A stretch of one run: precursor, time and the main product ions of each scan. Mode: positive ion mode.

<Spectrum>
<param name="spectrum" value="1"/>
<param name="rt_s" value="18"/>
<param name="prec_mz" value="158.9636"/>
<mass_to_charge>90.9764 100.0754 142.0970</mass_to_charge>
<I>100 29 4</I>
</Spectrum>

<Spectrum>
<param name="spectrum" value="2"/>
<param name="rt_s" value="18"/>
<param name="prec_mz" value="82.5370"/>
<mass_to_charge>80.0344 78.0369 77.0292</mass_to_charge>
<I>100 17 13</I>
</Spectrum>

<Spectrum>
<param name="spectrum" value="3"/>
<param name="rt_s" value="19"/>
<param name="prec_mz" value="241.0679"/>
<mass_to_charge>241.0655 181.0468 82.9447 159.0646 80.9478 183.0111 90.9764 172.9141 104.9920 209.0604 177.0627 177.0992 135.0025 110.0710</mass_to_charge>
<I>100 96 34 28 22 16 16 14 13 13 13 10 10 6</I>
</Spectrum>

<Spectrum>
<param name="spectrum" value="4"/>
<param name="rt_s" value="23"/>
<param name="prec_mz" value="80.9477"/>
<mass_to_charge>80.9478 79.0542</mass_to_charge>
<I>100 20</I>
</Spectrum>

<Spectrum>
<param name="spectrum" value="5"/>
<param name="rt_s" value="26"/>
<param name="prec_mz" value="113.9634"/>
<mass_to_charge>90.9475 86.0599 113.9634 108.9580 91.0572 96.0442</mass_to_charge>
<I>100 38 38 28 21 4</I>
</Spectrum>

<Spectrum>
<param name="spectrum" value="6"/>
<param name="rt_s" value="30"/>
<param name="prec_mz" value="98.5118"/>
<mass_to_charge>87.0039 90.9475 77.9987 96.0090</mass_to_charge>
<I>100 13 11 9</I>
</Spectrum>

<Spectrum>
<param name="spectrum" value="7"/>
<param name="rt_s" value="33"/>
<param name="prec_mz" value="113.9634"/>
<mass_to_charge>90.9475 86.0599 113.9634 91.0572 108.9580 91.0010</mass_to_charge>
<I>100 51 34 32 28 6</I>
</Spectrum>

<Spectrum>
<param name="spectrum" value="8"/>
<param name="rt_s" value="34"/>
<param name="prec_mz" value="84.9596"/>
<mass_to_charge>84.9596 85.0284 85.0395 85.0759 85.0841 85.0476 85.0647</mass_to_charge>
<I>100 12 11 9 4 4 2</I>
</Spectrum>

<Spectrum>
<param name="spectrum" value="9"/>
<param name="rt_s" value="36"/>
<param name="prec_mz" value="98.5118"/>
<mass_to_charge>87.0039 90.9475 77.9987 96.0091</mass_to_charge>
<I>100 13 10 7</I>
</Spectrum>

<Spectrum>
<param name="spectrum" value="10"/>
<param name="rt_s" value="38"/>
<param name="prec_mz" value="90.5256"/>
<mass_to_charge>79.0179 88.0229</mass_to_charge>
<I>100 43</I>
</Spectrum>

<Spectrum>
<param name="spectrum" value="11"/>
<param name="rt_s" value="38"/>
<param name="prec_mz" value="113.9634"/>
<mass_to_charge>90.9475 86.0599 113.9634 91.0572 108.9580 91.0009</mass_to_charge>
<I>100 51 36 32 25 4</I>
</Spectrum>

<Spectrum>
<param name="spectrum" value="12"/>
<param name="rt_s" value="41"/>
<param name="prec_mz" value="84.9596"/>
<mass_to_charge>84.9596 85.0283 85.0395 85.0758 85.0646 85.0474 85.0840</mass_to_charge>
<I>100 12 8 5 4 2 1</I>
</Spectrum>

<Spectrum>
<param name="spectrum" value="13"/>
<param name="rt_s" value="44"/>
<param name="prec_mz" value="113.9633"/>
<mass_to_charge>90.9475 113.9634 91.0572 108.9580 86.0600 91.0008</mass_to_charge>
<I>100 35 32 27 13 4</I>
</Spectrum>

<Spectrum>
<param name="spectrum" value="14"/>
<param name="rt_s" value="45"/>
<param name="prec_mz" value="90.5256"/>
<mass_to_charge>79.0178 88.0231</mass_to_charge>
<I>100 55</I>
</Spectrum>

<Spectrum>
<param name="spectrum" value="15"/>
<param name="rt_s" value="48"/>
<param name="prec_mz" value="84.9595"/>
<mass_to_charge>84.9596 85.0284 85.0755 85.0394 85.0475 85.0648</mass_to_charge>
<I>100 10 6 6 3 3</I>
</Spectrum>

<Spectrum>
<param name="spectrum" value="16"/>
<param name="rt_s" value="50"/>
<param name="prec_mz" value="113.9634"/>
<mass_to_charge>90.9475 113.9634 91.0571 108.9580 86.0600 91.0010</mass_to_charge>
<I>100 36 29 26 10 5</I>
</Spectrum>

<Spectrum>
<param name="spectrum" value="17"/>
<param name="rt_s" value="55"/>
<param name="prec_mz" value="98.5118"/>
<mass_to_charge>87.0039 90.9475 96.0091 77.9987</mass_to_charge>
<I>100 12 9 8</I>
</Spectrum>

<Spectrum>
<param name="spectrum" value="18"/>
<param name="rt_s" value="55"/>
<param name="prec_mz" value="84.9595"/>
<mass_to_charge>84.9596 75.9228 79.0046</mass_to_charge>
<I>100 1 1</I>
</Spectrum>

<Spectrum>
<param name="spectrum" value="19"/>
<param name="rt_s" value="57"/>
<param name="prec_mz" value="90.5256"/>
<mass_to_charge>79.0178 88.0230</mass_to_charge>
<I>100 46</I>
</Spectrum>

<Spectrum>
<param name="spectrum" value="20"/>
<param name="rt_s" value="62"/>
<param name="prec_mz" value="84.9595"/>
<mass_to_charge>84.9596 85.0284 85.0759 85.0396 85.0477 85.0648 85.0839</mass_to_charge>
<I>100 13 8 7 5 2 1</I>
</Spectrum>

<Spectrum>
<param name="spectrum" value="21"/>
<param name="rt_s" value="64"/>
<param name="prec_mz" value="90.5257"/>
<mass_to_charge>79.0178 88.0229</mass_to_charge>
<I>100 56</I>
</Spectrum>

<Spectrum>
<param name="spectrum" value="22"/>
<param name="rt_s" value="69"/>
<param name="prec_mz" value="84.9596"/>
<mass_to_charge>84.9596 85.0283 85.0396 85.0760 85.0477 85.0646 85.0839</mass_to_charge>
<I>100 10 6 4 3 3 1</I>
</Spectrum>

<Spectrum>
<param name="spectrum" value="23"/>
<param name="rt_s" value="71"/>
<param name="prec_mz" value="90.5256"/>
<mass_to_charge>79.0179 88.0231</mass_to_charge>
<I>100 30</I>
</Spectrum>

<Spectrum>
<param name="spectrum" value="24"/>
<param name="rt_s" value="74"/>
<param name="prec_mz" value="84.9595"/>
<mass_to_charge>84.9596 85.0283 85.0397 85.0758 85.0474 85.0646 85.0841</mass_to_charge>
<I>100 11 7 4 3 2 1</I>
</Spectrum>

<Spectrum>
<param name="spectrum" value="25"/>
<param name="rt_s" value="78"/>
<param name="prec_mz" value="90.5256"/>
<mass_to_charge>79.0179 88.0229 88.0038</mass_to_charge>
<I>100 28 5</I>
</Spectrum>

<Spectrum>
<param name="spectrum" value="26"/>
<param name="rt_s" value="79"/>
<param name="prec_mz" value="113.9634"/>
<mass_to_charge>90.9475 91.0572 113.9634 108.9580 86.0599</mass_to_charge>
<I>100 41 35 25 7</I>
</Spectrum>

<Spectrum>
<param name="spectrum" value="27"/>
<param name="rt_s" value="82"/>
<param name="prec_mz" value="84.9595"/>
<mass_to_charge>84.9596 85.0283 85.0759 85.0397 85.0647 85.0837</mass_to_charge>
<I>100 13 6 4 2 1</I>
</Spectrum>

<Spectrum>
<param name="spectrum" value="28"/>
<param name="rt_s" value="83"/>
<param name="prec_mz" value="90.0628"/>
<mass_to_charge>79.0179 88.0231 87.0039</mass_to_charge>
<I>100 60 51</I>
</Spectrum>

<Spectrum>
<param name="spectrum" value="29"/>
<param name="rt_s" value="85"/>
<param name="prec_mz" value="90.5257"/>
<mass_to_charge>79.0179 88.0231 88.0042</mass_to_charge>
<I>100 42 6</I>
</Spectrum>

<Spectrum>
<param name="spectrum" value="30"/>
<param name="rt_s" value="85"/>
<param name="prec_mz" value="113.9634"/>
<mass_to_charge>90.9475 91.0572 113.9634 108.9580 86.0599 91.0009</mass_to_charge>
<I>100 50 35 25 6 5</I>
</Spectrum>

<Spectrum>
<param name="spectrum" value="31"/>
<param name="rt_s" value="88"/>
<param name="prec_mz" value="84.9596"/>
<mass_to_charge>84.9596 85.0283 85.0760 85.0396 85.0475 85.0648</mass_to_charge>
<I>100 11 6 4 3 2</I>
</Spectrum>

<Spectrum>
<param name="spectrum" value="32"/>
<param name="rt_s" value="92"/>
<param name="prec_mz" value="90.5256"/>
<mass_to_charge>79.0179 88.0230</mass_to_charge>
<I>100 47</I>
</Spectrum>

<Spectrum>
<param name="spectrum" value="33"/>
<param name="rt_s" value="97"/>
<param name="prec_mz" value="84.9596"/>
<mass_to_charge>84.9596 85.0284 85.0394 85.0759 85.0477 85.0646</mass_to_charge>
<I>100 12 7 5 4 1</I>
</Spectrum>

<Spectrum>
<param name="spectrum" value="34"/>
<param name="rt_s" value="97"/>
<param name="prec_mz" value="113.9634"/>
<mass_to_charge>90.9475 91.0572 113.9634 108.9580 91.0009 86.0599</mass_to_charge>
<I>100 83 34 26 10 7</I>
</Spectrum>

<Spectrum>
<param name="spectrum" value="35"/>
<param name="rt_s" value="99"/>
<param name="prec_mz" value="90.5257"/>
<mass_to_charge>79.0178 88.0230</mass_to_charge>
<I>100 44</I>
</Spectrum>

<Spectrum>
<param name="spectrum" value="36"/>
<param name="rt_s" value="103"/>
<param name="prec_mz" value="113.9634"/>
<mass_to_charge>90.9475 91.0571 113.9634 108.9580 91.0009 86.0600 97.0647</mass_to_charge>
<I>100 82 37 27 10 7 5</I>
</Spectrum>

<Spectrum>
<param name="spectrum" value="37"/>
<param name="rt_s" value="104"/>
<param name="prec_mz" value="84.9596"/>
<mass_to_charge>84.9596 82.0052</mass_to_charge>
<I>100 1</I>
</Spectrum>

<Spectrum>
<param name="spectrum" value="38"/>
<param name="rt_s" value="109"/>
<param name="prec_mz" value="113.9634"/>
<mass_to_charge>90.9475 91.0572 113.9634 108.9580 91.0009 86.0600 79.0542</mass_to_charge>
<I>100 81 30 27 13 6 5</I>
</Spectrum>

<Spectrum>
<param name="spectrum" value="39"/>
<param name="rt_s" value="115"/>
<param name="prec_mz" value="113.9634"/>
<mass_to_charge>90.9475 91.0572 113.9634 108.9580 91.0009 86.0599 93.0365</mass_to_charge>
<I>100 85 31 26 13 8 4</I>
</Spectrum>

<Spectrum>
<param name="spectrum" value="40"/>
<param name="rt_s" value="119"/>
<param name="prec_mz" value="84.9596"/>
<mass_to_charge>84.9596 85.0283 85.0397 85.0760 85.0648 85.0842 85.0475</mass_to_charge>
<I>100 11 9 8 2 2 2</I>
</Spectrum>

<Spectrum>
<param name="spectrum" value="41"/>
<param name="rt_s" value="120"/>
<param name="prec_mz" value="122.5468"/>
<mass_to_charge>79.0179 88.0230 95.0489</mass_to_charge>
<I>100 42 4</I>
</Spectrum>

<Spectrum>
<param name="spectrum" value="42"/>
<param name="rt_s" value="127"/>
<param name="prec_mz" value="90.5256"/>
<mass_to_charge>79.0178 88.0230</mass_to_charge>
<I>100 53</I>
</Spectrum>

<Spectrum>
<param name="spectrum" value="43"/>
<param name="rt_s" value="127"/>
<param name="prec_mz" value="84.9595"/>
<mass_to_charge>84.9596 85.0284 85.0396 85.0475 85.0759 85.0647 85.0841</mass_to_charge>
<I>100 14 8 3 3 2 1</I>
</Spectrum>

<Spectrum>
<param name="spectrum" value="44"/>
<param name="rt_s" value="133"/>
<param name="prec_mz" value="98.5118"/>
<mass_to_charge>87.0039 90.9475 96.0090 77.9987</mass_to_charge>
<I>100 14 10 9</I>
</Spectrum>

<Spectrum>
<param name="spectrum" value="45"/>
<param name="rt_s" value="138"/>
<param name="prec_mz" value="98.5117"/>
<mass_to_charge>87.0039 90.9475 96.0091 77.9988</mass_to_charge>
<I>100 15 11 9</I>
</Spectrum>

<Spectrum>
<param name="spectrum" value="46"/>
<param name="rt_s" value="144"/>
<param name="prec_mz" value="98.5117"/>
<mass_to_charge>87.0039 90.9475 96.0091 77.9988</mass_to_charge>
<I>100 12 10 9</I>
</Spectrum>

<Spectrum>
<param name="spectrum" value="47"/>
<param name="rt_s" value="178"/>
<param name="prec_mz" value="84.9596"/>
<mass_to_charge>84.9597 85.0395 85.0283 85.0760 85.0844 85.0470</mass_to_charge>
<I>100 14 10 7 2 2</I>
</Spectrum>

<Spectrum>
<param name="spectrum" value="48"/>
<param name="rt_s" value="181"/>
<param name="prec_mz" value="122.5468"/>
<mass_to_charge>79.0179 88.0230</mass_to_charge>
<I>100 43</I>
</Spectrum>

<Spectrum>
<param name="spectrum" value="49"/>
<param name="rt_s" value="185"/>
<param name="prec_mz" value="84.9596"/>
<mass_to_charge>84.9596 85.0398 85.0282 85.0759 85.0643</mass_to_charge>
<I>100 12 11 7 2</I>
</Spectrum>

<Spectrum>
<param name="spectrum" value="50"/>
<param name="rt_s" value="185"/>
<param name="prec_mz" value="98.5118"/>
<mass_to_charge>87.0040 90.9474 96.0094 77.9988</mass_to_charge>
<I>100 16 12 10</I>
</Spectrum>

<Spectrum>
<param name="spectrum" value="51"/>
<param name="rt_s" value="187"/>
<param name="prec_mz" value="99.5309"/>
<mass_to_charge>82.0651 88.0231 79.0180 83.0857 97.0097 83.0130 82.0286 81.0697</mass_to_charge>
<I>100 48 43 43 36 35 31 29</I>
</Spectrum>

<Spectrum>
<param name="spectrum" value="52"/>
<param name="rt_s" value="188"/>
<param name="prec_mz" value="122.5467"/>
<mass_to_charge>79.0179 88.0231</mass_to_charge>
<I>100 41</I>
</Spectrum>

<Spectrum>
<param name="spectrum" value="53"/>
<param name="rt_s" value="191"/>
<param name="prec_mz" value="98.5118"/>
<mass_to_charge>87.0040 90.9475 77.9988 96.0091</mass_to_charge>
<I>100 12 9 8</I>
</Spectrum>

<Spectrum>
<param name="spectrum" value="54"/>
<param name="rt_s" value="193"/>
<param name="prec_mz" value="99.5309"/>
<mass_to_charge>88.0040 79.0178 82.0651 97.0093 83.0854 83.0489</mass_to_charge>
<I>100 90 85 58 51 43</I>
</Spectrum>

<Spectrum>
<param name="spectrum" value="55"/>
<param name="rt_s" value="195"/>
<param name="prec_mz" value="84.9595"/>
<mass_to_charge>84.9597 85.0398 85.0760 85.0840 85.0285 85.0472 85.0650</mass_to_charge>
<I>100 11 10 8 4 2 2</I>
</Spectrum>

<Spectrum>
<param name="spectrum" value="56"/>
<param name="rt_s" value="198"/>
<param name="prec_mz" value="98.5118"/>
<mass_to_charge>87.0039 90.9474 96.0090 77.9987</mass_to_charge>
<I>100 14 11 10</I>
</Spectrum>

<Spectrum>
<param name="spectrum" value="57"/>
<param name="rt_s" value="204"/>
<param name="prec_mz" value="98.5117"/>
<mass_to_charge>87.0039 90.9475 77.9988 96.0091 81.0446 81.0700</mass_to_charge>
<I>100 18 6 5 5 4</I>
</Spectrum>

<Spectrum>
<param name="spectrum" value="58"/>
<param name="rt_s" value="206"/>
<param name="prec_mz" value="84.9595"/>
<mass_to_charge>84.9596 85.0397 85.0758 85.0283 85.0474 85.0840</mass_to_charge>
<I>100 18 11 10 5 3</I>
</Spectrum>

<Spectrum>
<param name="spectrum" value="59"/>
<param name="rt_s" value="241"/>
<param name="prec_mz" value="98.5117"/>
<mass_to_charge>87.0038 90.9474 96.0089 77.9989 81.0448</mass_to_charge>
<I>100 20 7 5 4</I>
</Spectrum>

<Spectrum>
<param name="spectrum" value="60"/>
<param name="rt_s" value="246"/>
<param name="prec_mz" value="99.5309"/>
<mass_to_charge>88.0039 82.0652 82.0288 83.0491 79.0540 81.0449</mass_to_charge>
<I>100 66 42 33 33 27</I>
</Spectrum>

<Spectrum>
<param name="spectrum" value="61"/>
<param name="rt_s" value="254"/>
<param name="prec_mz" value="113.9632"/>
<mass_to_charge>91.0009 90.9475 81.9958 86.0599 100.0063 113.9634 108.9581 91.0571 79.0542</mass_to_charge>
<I>100 19 19 10 7 6 5 4 4</I>
</Spectrum>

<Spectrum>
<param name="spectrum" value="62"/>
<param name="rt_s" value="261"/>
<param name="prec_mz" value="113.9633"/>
<mass_to_charge>91.0010 81.9958 90.9475 86.0600 113.9636 108.9582 100.0062</mass_to_charge>
<I>100 16 15 10 6 5 4</I>
</Spectrum>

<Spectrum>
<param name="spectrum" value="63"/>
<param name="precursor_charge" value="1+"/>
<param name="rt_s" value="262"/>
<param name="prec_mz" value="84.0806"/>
<mass_to_charge>84.0443 84.0807</mass_to_charge>
<I>100 51</I>
</Spectrum>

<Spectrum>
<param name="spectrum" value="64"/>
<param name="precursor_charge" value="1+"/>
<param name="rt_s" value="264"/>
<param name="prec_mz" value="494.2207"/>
<mass_to_charge>494.2210 91.0540 402.1589 384.1483 386.1638 92.0260 116.1068 348.1714</mass_to_charge>
<I>100 27 14 12 6 2 1 1</I>
</Spectrum>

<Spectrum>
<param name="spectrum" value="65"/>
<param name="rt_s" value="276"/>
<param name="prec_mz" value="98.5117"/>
<mass_to_charge>87.0039 90.9475 81.0447 77.9984 96.0092</mass_to_charge>
<I>100 19 7 5 5</I>
</Spectrum>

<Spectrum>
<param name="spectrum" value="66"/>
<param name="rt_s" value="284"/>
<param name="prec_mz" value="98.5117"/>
<mass_to_charge>87.0040 90.9472 96.0092 81.0447</mass_to_charge>
<I>100 19 9 8</I>
</Spectrum>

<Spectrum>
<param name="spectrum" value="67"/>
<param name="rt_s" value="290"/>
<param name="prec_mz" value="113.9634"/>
<mass_to_charge>91.0010 81.9958 90.9475 86.0599 100.0060</mass_to_charge>
<I>100 23 9 7 5</I>
</Spectrum>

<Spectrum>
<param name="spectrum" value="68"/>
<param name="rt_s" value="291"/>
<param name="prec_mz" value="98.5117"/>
<mass_to_charge>87.0039 81.0444 90.9476 96.0095 81.0164</mass_to_charge>
<I>100 10 9 6 5</I>
</Spectrum>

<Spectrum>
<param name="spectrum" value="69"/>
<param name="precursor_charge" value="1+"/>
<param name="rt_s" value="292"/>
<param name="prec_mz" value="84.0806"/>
<mass_to_charge>84.0807 79.9971</mass_to_charge>
<I>100 3</I>
</Spectrum>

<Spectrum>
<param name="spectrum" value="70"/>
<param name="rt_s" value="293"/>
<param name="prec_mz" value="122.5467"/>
<mass_to_charge>79.0179 88.0230</mass_to_charge>
<I>100 41</I>
</Spectrum>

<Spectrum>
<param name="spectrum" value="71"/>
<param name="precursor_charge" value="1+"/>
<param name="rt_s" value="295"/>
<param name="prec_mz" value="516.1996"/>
<mass_to_charge>516.1999 91.0540 424.1376 388.1617 350.1879 386.1657</mass_to_charge>
<I>100 41 21 5 3 3</I>
</Spectrum>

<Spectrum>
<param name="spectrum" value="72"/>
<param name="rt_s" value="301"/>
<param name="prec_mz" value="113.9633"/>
<mass_to_charge>91.0010 81.9958 90.9476 86.0599 100.0061</mass_to_charge>
<I>100 15 7 6 5</I>
</Spectrum>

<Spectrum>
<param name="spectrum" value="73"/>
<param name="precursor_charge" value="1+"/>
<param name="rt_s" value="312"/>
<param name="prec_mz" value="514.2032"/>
<mass_to_charge>514.2021 91.0540 422.1403 386.1645 478.2186 388.1788</mass_to_charge>
<I>100 38 29 7 2 2</I>
</Spectrum>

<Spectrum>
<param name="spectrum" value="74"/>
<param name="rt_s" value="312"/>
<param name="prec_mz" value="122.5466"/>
<mass_to_charge>79.0178 88.0230</mass_to_charge>
<I>100 43</I>
</Spectrum>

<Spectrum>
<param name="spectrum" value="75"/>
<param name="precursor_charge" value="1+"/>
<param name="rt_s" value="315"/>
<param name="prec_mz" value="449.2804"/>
<mass_to_charge>449.2816 357.2190 91.0540 356.2160 92.0573</mass_to_charge>
<I>100 25 21 8 7</I>
</Spectrum>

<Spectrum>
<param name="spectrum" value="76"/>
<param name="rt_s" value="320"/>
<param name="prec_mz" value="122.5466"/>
<mass_to_charge>79.0179 88.0230</mass_to_charge>
<I>100 41</I>
</Spectrum>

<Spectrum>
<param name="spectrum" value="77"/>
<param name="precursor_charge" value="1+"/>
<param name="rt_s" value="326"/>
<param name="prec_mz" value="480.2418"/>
<mass_to_charge>480.2415 388.1792 91.0539 301.1107</mass_to_charge>
<I>100 42 35 4</I>
</Spectrum>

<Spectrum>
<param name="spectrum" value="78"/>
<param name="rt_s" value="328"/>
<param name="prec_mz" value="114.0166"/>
<mass_to_charge>91.0010 81.9959 100.0062</mass_to_charge>
<I>100 16 5</I>
</Spectrum>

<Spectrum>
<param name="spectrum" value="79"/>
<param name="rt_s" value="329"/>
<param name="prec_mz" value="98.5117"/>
<mass_to_charge>87.0040 81.0447 90.9474</mass_to_charge>
<I>100 14 13</I>
</Spectrum>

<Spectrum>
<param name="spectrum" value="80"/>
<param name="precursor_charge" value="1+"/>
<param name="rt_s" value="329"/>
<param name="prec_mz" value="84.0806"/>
<mass_to_charge>84.0807 84.0443 84.0555</mass_to_charge>
<I>100 92 18</I>
</Spectrum>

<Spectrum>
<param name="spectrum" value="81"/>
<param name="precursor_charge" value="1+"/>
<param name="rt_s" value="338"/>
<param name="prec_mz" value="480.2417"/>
<mass_to_charge>480.2418 388.1798 91.0541 301.1117 277.2157 354.2206</mass_to_charge>
<I>100 38 29 3 2 2</I>
</Spectrum>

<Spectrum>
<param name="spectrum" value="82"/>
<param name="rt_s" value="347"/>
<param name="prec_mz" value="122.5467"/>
<mass_to_charge>79.0178 88.0230 95.0489</mass_to_charge>
<I>100 42 6</I>
</Spectrum>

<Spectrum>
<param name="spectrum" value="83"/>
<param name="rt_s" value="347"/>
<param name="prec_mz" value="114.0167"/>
<mass_to_charge>91.0010 81.9958 100.0062</mass_to_charge>
<I>100 15 4</I>
</Spectrum>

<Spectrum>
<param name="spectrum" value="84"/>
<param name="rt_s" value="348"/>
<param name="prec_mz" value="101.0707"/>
<mass_to_charge>101.0708 78.8798</mass_to_charge>
<I>100 5</I>
</Spectrum>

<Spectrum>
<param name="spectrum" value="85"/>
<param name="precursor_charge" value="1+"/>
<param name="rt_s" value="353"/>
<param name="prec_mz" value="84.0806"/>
<mass_to_charge>84.0807 77.9281</mass_to_charge>
<I>100 4</I>
</Spectrum>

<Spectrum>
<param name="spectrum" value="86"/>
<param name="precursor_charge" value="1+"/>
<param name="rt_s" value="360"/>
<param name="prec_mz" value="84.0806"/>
<mass_to_charge>84.0807 84.0443 84.0555 84.0637</mass_to_charge>
<I>100 87 17 15</I>
</Spectrum>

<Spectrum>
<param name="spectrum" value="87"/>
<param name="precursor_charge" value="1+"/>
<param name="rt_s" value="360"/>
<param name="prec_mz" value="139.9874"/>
<mass_to_charge>116.9716 114.0884 98.9611 139.9879 83.0857</mass_to_charge>
<I>100 5 5 4 4</I>
</Spectrum>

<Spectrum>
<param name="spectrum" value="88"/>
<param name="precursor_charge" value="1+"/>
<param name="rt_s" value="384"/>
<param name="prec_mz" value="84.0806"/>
<mass_to_charge>84.0807 84.0443 84.0637 84.0557</mass_to_charge>
<I>100 61 20 10</I>
</Spectrum>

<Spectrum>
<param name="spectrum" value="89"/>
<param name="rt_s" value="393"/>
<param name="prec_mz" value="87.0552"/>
<mass_to_charge>87.0552 81.2084 81.2035 77.1861 78.2138</mass_to_charge>
<I>100 4 3 3 3</I>
</Spectrum>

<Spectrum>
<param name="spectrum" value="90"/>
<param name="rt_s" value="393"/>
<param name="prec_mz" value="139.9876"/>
<mass_to_charge>116.9716 98.9613 111.9679</mass_to_charge>
<I>100 5 4</I>
</Spectrum>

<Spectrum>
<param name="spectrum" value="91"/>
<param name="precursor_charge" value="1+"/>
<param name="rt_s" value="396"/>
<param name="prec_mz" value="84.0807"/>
<mass_to_charge>84.0808 84.0443 84.0639 84.0557</mass_to_charge>
<I>100 46 17 13</I>
</Spectrum>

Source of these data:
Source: Homo sapiens
Acquired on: Q Exactive
Method: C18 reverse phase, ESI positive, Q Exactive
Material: tooth powder
Extract: methanol-water (1:1)
Clinical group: no disease reported
Title: phase2 1000 teeth
